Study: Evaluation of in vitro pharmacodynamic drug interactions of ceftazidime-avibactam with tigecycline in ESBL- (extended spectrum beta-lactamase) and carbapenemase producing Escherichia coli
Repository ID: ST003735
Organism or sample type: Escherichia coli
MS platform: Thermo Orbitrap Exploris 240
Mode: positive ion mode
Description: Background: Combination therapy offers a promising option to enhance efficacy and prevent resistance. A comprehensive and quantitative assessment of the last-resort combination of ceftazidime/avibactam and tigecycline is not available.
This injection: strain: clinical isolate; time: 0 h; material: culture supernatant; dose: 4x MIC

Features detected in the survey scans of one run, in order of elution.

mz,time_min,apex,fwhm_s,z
473.1873,9.89,7.3e5,15,-
459.2445,9.89,6.5e5,10,-
478.1927,9.89,6.4e5,6,1
120.0653,9.90,7.1e6,4,-
286.1601,9.90,6.8e5,5,-
376.1711,9.92,3.2e6,8,1
186.1235,9.94,3.9e6,8,2
76.0391,9.94,3.2e6,12,-
468.2083,9.94,1.8e6,8,1
483.2556,9.94,1.8e6,11,1
287.1479,9.94,1.4e6,8,-
437.2503,9.94,1.1e6,9,1
594.2974,9.94,6.8e5,9,-
274.1869,9.94,6.1e5,14,-
390.1868,9.95,3.8e6,9,1
269.1103,9.95,2.5e6,7,-
408.1761,9.95,1.7e6,9,1
269.1507,9.95,1.1e6,18,-
488.3074,9.95,7.2e5,12,1
543.2531,9.95,6.3e5,6,-
161.0919,9.98,3.2e6,14,1
291.1424,9.98,1.7e6,10,1
423.2598,10.00,5.6e6,13,1
74.0599,10.00,2.4e6,20,-
170.0922,10.00,2.1e6,18,-
271.1676,10.00,1.3e6,11,-
284.1713,10.01,1.8e6,7,1
260.1967,10.01,1.1e6,22,-
280.0917,10.01,7.0e5,8,-
446.2968,10.04,2.2e6,12,1
72.0794,10.04,1.1e6,11,-
473.2238,10.04,7.3e5,11,1
493.2499,10.06,5.0e6,5,1
334.1605,10.06,3.4e6,9,1
148.0603,10.06,2.4e6,11,-
475.2393,10.06,2.2e6,18,1
248.1256,10.06,1.3e6,6,-
537.2185,10.06,1.2e6,6,1
580.2816,10.06,1.0e6,6,1
450.1866,10.06,6.9e5,6,-
258.1560,10.06,6.6e5,8,-
232.1291,10.06,6.5e5,7,-
515.2323,10.06,6.3e5,5,-
106.0497,10.07,1.9e6,3,-
478.1927,10.07,6.7e5,6,1
120.0653,10.09,6.7e6,18,-
90.0548,10.09,5.3e6,8,-
269.1131,10.09,4.9e6,7,1
86.0963,10.10,6.3e6,13,-
291.0972,10.10,5.4e6,8,1
387.2711,10.10,5.2e6,4,1
385.2554,10.10,2.9e6,4,-
263.1057,10.10,1.8e6,4,-
261.1443,10.10,1.6e6,4,-
279.1007,10.10,8.2e5,5,-
166.0531,10.10,7.8e5,4,-
313.0792,10.10,7.4e5,8,-
244.1655,10.10,6.0e5,9,-
190.1184,10.12,3.5e6,7,1
88.0391,10.12,2.5e6,4,-
237.1344,10.12,6.5e5,9,-
458.2968,10.12,6.2e5,10,-
414.2092,10.14,1.8e6,6,1
87.0551,10.14,1.5e6,6,-
751.3718,10.14,1.4e6,8,1
256.1422,10.14,9.7e5,6,-
403.2185,10.14,7.3e5,7,1
175.1075,10.15,1.9e6,7,-
110.0712,10.15,7.8e5,13,-
304.1499,10.15,7.2e5,11,-
587.2596,10.17,3.7e6,7,1
179.1283,10.17,2.6e6,6,2
358.2463,10.17,9.2e5,8,-
515.2566,10.17,9.1e5,6,-
329.1815,10.17,7.3e5,14,-
260.1238,10.17,6.5e5,8,-
88.0392,10.18,4.9e6,7,-
568.2718,10.18,3.9e6,16,-
270.1577,10.18,3.8e6,17,1
251.1500,10.18,3.6e6,40,1
191.1025,10.18,3.3e6,8,1
345.2493,10.18,2.5e6,9,1
457.2400,10.18,1.9e6,9,1
561.7978,10.18,1.3e6,11,2
437.2503,10.18,1.0e6,7,1
376.1826,10.18,6.9e5,7,-
410.1552,10.18,6.9e5,7,-
306.1656,10.18,6.0e5,7,-
228.4170,10.20,6.0e5,25,-
384.1874,10.21,4.9e6,9,1
156.0767,10.21,3.0e6,17,-
269.1519,10.21,2.9e6,12,1
270.1809,10.21,2.6e6,11,1
269.1701,10.21,2.4e6,14,-
67.2906,10.21,6.7e5,14,-
525.3388,10.23,2.5e6,24,1
269.1504,10.23,1.8e6,13,1
83.0602,10.23,1.5e6,8,-
569.2756,10.23,1.0e6,16,1
346.0543,10.23,8.4e5,7,-
